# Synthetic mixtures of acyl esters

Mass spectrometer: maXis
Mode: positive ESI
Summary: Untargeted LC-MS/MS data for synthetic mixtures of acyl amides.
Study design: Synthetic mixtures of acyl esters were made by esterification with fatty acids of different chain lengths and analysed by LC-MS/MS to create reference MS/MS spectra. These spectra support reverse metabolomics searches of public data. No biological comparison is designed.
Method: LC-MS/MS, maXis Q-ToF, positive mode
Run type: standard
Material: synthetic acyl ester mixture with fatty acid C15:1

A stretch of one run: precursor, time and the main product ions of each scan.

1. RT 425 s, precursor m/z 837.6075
msms <- data.frame(x = c(237.2198, 323.1446, 385.1908, 413.2743, 433.2682, 597.4093, 598.4168, 653.4720, 837.6080),
  ab = c(1, 2, 2, 3, 1, 5, 2, 2, 100))

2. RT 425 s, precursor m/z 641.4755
msms <- data.frame(x = c(171.1347, 223.2043, 339.2704, 384.3236, 385.3315, 402.3401, 403.3411, 638.5070, 639.5069, 641.4744),
  ab = c(2, 3, 2, 8, 2, 3, 2, 6, 5, 100))

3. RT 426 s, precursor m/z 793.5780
msms <- data.frame(x = c(267.2309, 268.2349, 793.5794),
  ab = c(1, 1, 100))

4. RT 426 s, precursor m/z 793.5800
msms <- data.frame(x = c(267.2303, 268.2328, 793.5805),
  ab = c(1, 1, 100))

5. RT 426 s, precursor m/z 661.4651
msms <- data.frame(x = c(251.1255, 307.1884, 308.1906, 377.2642, 421.2565, 422.2582, 491.3347, 492.3387, 527.4477, 661.4651),
  ab = c(5, 35, 5, 6, 23, 6, 19, 6, 9, 100))

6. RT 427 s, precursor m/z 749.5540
msms <- data.frame(x = c(749.5543),
  ab = c(100))

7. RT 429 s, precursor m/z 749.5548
msms <- data.frame(x = c(749.5549),
  ab = c(100))

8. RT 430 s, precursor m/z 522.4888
msms <- data.frame(x = c(184.1690, 282.2792, 283.2830, 300.2900, 301.2930),
  ab = c(3, 100, 19, 18, 4))

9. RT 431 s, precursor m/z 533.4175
msms <- data.frame(x = c(282.2423, 293.2064, 294.2114, 294.2801, 295.2817, 296.2935, 312.2931, 530.4554, 531.3877, 531.4580),
  ab = c(13, 35, 6, 55, 14, 6, 6, 94, 100, 62))

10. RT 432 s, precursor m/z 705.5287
msms <- data.frame(x = c(705.5283),
  ab = c(100))

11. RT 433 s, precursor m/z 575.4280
msms <- data.frame(x = c(235.1677, 251.1619, 307.1915, 335.2191, 336.2237, 405.2979, 447.3449, 573.4506, 573.5079, 575.4253),
  ab = c(2, 5, 4, 13, 3, 2, 3, 6, 2, 100))

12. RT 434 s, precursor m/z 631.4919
msms <- data.frame(x = c(161.1337, 263.2375, 323.2744, 341.2846, 393.2600, 395.2746, 423.3058, 628.4991, 629.4742, 631.4910),
  ab = c(24, 25, 79, 98, 55, 23, 28, 24, 94, 100))

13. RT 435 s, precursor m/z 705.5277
msms <- data.frame(x = c(337.2500, 338.2534, 355.2585, 356.2682, 397.3099, 398.3136, 399.3181, 703.5170, 703.5410, 705.5281),
  ab = c(1, 1, 1, 1, 2, 2, 1, 1, 1, 100))

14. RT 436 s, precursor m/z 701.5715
msms <- data.frame(x = c(245.1539, 267.2309, 319.2422, 337.2545, 355.2621, 356.2648, 397.3109, 398.3130, 415.3242, 699.5199),
  ab = c(15, 13, 13, 32, 42, 11, 100, 26, 9, 16))

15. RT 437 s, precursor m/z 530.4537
msms <- data.frame(x = c(181.0817, 197.0766, 209.0816, 221.1196, 238.1132, 267.1240, 268.2582, 288.2812, 290.2454, 530.4556),
  ab = c(6, 4, 3, 3, 3, 5, 6, 4, 6, 100))

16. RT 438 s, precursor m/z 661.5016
msms <- data.frame(x = c(661.5017),
  ab = c(100))

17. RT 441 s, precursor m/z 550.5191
msms <- data.frame(x = c(223.2028, 310.3106, 311.3129, 312.3166, 328.3206, 329.3245, 330.3280, 550.5186),
  ab = c(3, 66, 15, 2, 100, 22, 4, 6))

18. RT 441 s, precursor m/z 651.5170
msms <- data.frame(x = c(153.1270, 223.2074, 265.2546, 267.2318, 352.3610, 411.3132, 649.4468, 649.5071, 651.5170),
  ab = c(1, 1, 1, 3, 1, 1, 6, 1, 100))

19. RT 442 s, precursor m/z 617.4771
msms <- data.frame(x = c(149.1341, 405.2975, 419.3102, 433.3283, 455.9803, 477.9845, 540.0001, 558.0107, 615.4698, 617.4749),
  ab = c(1, 1, 1, 2, 2, 1, 3, 2, 1, 100))

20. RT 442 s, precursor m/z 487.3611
msms <- data.frame(x = c(485.3412, 487.3603),
  ab = c(6, 100))

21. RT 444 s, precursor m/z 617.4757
msms <- data.frame(x = c(377.2669, 378.2684, 405.3002, 419.3152, 433.3272, 447.3439, 461.3574, 540.0048, 558.0142, 617.4764),
  ab = c(6, 4, 4, 5, 2, 6, 3, 4, 1, 100))

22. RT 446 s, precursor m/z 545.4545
msms <- data.frame(x = c(263.1966, 293.2088, 304.2622, 305.2502, 308.2966, 310.3069, 328.3229, 543.3851, 543.4427, 545.4565),
  ab = c(4, 6, 3, 3, 2, 3, 3, 3, 2, 100))

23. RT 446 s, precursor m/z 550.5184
msms <- data.frame(x = c(205.1954, 293.2085, 308.2962, 310.3105, 311.3152, 328.3213, 329.3238, 547.3841, 547.4499, 550.5179),
  ab = c(6, 8, 12, 74, 15, 100, 27, 5, 8, 13))

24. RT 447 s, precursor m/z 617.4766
msms <- data.frame(x = c(321.2404, 377.2661, 378.2702, 405.2951, 433.3300, 447.3462, 461.3606, 475.3763, 540.0058, 617.4813),
  ab = c(5, 7, 2, 3, 2, 4, 3, 7, 3, 100))

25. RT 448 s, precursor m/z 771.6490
msms <- data.frame(x = c(255.1195, 295.1170, 411.3194, 421.2605, 461.3603, 729.6092, 769.3992, 769.5638, 769.6653, 771.6480),
  ab = c(1, 1, 1, 1, 2, 2, 1, 3, 1, 100))

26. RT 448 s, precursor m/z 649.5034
msms <- data.frame(x = c(324.2734, 381.2613, 407.2726, 409.2963, 419.3097, 437.3268, 461.3558, 646.5046, 647.4346, 649.5018),
  ab = c(4, 4, 5, 7, 4, 5, 4, 4, 11, 100))

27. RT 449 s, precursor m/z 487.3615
msms <- data.frame(x = c(247.2239, 265.2328, 289.1881, 485.3489, 487.3618),
  ab = c(3, 2, 2, 2, 100))

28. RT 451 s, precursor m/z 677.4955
msms <- data.frame(x = c(251.1259, 309.2006, 335.2216, 391.2813, 392.2788, 465.3198, 547.3909, 563.4404, 675.5164, 677.4933),
  ab = c(5, 7, 5, 31, 7, 17, 9, 4, 18, 100))

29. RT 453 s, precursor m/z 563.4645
msms <- data.frame(x = c(233.2241, 321.2397, 322.2455, 324.3292, 342.3370, 527.4443, 528.4478, 561.3962, 561.4736, 563.4650),
  ab = c(3, 62, 14, 6, 5, 17, 11, 24, 3, 100))

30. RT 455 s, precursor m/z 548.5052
msms <- data.frame(x = c(168.1381, 170.1621, 226.2183, 252.2293, 308.2956, 309.2994, 310.3102, 545.4055),
  ab = c(8, 5, 5, 5, 100, 19, 25, 6))
